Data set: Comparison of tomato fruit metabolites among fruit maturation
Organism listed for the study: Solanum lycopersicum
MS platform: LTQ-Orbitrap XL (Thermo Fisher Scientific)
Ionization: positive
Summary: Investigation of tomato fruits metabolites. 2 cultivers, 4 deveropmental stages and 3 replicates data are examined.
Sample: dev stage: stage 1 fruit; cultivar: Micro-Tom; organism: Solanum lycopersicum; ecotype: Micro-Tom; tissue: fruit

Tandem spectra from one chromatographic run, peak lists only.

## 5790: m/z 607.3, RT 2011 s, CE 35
(395.0,1)  (396.0,1)  (607.1,100)

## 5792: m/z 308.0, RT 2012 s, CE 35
(265.7,3)  (279.8,1)  (307.7,100)

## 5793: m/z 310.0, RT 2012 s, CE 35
(267.7,3)  (281.8,1)  (309.7,100)

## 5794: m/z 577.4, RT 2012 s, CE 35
(270.9,14)  (415.0,100)  (577.7,11)

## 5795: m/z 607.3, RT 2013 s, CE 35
(396.1,1)  (607.0,100)

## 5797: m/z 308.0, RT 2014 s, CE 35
(265.8,3)  (279.8,1)  (307.7,100)

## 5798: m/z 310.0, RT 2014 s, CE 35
(267.6,3)  (281.7,1)  (309.7,100)

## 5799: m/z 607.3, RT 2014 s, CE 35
(395.0,1)  (396.0,1)  (607.1,100)

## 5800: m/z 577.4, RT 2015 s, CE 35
(270.9,15)  (415.0,100)  (559.0,4)  (560.2,3)

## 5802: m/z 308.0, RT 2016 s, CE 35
(265.7,3)  (279.7,1)  (307.7,100)

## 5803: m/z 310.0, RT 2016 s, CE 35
(267.7,3)  (281.8,1)  (291.9,1)  (309.7,100)

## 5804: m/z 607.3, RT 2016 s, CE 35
(607.0,100)

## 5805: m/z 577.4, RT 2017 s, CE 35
(270.9,16)  (415.0,100)  (559.0,5)  (560.1,5)  (577.0,6)

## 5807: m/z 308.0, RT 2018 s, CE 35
(265.6,3)  (279.7,1)  (307.7,100)

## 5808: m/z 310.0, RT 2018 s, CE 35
(267.8,3)  (309.7,100)

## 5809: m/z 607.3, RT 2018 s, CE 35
(394.9,1)  (396.0,1)  (607.1,100)

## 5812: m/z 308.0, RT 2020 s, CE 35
(265.7,3)  (279.8,1)  (307.7,100)

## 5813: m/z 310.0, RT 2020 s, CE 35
(267.7,3)  (291.9,1)  (309.7,100)

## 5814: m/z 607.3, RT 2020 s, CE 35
(395.0,1)  (396.1,1)  (607.0,100)

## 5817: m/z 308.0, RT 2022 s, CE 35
(265.7,3)  (279.7,1)  (307.7,100)

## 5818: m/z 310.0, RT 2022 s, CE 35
(267.6,3)  (281.8,1)  (291.8,1)  (309.7,100)

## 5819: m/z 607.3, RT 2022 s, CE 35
(395.1,1)  (396.1,1)  (607.1,100)

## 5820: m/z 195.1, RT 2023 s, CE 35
(194.8,100)

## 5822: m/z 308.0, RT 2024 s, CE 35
(265.7,2)  (307.7,100)

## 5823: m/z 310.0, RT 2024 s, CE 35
(267.6,3)  (281.9,1)  (291.7,1)  (309.7,100)

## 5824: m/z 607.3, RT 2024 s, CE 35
(395.0,1)  (396.0,1)  (607.0,100)

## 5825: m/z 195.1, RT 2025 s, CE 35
(112.9,1)  (133.0,1)  (136.9,1)  (153.0,1)  (153.9,1)  (159.1,1)  (164.8,1)  (166.9,1)  (178.0,1)  (194.7,100)

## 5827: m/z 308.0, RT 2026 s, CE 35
(265.7,3)  (279.8,1)  (307.7,100)

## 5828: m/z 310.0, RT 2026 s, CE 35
(267.6,3)  (309.7,100)

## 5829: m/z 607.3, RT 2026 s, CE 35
(396.1,1)  (607.1,100)

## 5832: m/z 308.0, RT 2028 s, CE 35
(243.9,1)  (265.7,3)  (266.9,1)  (279.8,1)  (289.8,1)  (290.8,1)  (307.7,100)

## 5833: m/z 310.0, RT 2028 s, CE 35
(267.7,3)  (281.8,1)  (291.9,1)  (309.7,100)

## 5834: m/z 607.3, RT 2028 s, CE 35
(396.0,1)  (607.0,100)

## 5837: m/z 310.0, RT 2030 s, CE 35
(267.7,3)  (291.8,1)  (309.7,100)

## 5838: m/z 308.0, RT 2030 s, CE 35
(265.7,3)  (290.1,1)  (307.7,100)

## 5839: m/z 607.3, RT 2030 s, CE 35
(396.0,1)  (607.0,100)

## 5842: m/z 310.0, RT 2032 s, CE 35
(267.7,3)  (291.9,1)  (309.7,100)

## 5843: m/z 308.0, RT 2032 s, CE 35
(265.7,3)  (279.7,1)  (307.7,100)

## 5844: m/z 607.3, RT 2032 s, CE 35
(396.0,1)  (607.0,100)

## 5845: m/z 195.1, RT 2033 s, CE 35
(194.8,100)
